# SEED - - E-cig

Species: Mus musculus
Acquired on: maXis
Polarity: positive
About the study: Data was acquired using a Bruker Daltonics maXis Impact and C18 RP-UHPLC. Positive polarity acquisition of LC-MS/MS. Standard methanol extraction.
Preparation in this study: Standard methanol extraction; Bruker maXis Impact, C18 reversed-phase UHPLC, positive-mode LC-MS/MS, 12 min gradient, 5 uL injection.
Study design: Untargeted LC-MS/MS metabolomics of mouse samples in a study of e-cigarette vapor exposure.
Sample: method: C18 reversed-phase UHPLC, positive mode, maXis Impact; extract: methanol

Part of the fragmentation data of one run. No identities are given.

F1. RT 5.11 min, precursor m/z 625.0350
mz = [477.989,540.007,558.016,622.029,623.033]
intensity = [4,11,4,100,18]

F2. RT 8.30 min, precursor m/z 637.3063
mz = [147.113,189.158,239.045,337.023,393.087,394.085,469.114,525.182,526.179,581.244,582.248,583.247,637.305]
intensity = [8,3,7,26,35,4,4,35,5,100,21,5,29]

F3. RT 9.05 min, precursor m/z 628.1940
mz = [73.047,149.044,207.033,223.063,224.064,225.044,226.040,266.999,281.053,282.052,285.009,286.008,297.082,299.061,300.061,301.061,341.017,355.070,356.072,357.070,359.028,360.026,361.029,371.100,372.100,429.092,430.091,625.035]
intensity = [5,5,6,60,8,23,5,12,17,7,31,11,12,42,12,7,10,100,24,23,17,6,5,26,9,6,6,6]

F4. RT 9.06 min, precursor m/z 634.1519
mz = [225.066,285.009,356.071,357.068,358.067,634.151]
intensity = [10,9,10,21,21,100]

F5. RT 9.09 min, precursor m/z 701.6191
mz = [105.070,184.072,339.286,355.305,384.327,385.328,401.352,402.353,665.601,666.602]
intensity = [5,100,13,6,49,18,32,9,22,9]

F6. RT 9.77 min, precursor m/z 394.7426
mz = [131.001,158.191,174.990,184.990,186.221,187.223,189.005,214.254,229.224]
intensity = [4,7,4,4,100,7,5,9,4]

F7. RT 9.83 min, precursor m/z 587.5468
mz = [558.018,586.044,587.549]
intensity = [27,9,100]

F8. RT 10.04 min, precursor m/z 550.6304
mz = [298.345,550.628]
intensity = [4,100]

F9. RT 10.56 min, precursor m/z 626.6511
mz = [190.900,290.929,393.973,394.972,416.976,455.980,456.987,457.996,477.005,477.998,478.990,540.006,541.008,542.012,559.024,622.027,623.033,624.033,625.034]
intensity = [5,4,3,4,5,3,3,3,4,4,6,7,17,5,7,4,100,83,8]

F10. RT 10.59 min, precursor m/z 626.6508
mz = [190.899,413.972,477.002,477.989,478.990,540.004,541.011,542.008,559.026,622.019,623.033,624.033,625.031]
intensity = [6,4,3,5,7,6,14,4,6,5,100,68,10]
